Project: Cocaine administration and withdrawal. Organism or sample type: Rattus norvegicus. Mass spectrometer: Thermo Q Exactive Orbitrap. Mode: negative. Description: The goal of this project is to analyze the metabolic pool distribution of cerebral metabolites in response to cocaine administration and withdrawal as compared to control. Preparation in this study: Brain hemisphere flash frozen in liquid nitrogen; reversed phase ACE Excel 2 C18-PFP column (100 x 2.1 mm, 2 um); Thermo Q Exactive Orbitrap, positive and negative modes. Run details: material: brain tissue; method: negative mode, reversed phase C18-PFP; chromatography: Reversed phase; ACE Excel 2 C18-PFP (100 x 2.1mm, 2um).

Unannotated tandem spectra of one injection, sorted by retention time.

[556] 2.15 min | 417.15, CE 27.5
{[207.10,9]; [208.18,100]; [292.11,3]}

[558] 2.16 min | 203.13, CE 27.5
{[115.98,27]; [141.96,11]; [159.01,100]; [160.05,4]; [173.08,2]; [186.01,10]}

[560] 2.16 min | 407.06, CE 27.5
{[203.16,100]}

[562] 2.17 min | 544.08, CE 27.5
{[203.06,100]}

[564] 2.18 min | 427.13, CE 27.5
{[265.08,100]}

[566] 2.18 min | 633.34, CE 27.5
{[429.15,100]; [430.23,30]}

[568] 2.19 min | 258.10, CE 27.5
{[178.04,100]; [179.05,12]; [194.07,5]}

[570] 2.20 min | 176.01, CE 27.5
{[113.04,1]; [114.87,1]; [117.02,1]; [130.97,1]; [148.01,8]; [149.09,2]; [157.14,1]; [158.07,1]; [175.92,100]}

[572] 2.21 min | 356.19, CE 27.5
{[194.16,100]}

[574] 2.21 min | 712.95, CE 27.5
{[356.13,100]; [704.03,7]}

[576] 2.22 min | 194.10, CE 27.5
{[122.90,100]; [124.00,8]; [134.98,23]; [160.99,2]; [194.01,65]}

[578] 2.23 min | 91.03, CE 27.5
{[58.88,6]; [70.99,7]; [88.97,5]; [90.96,100]}
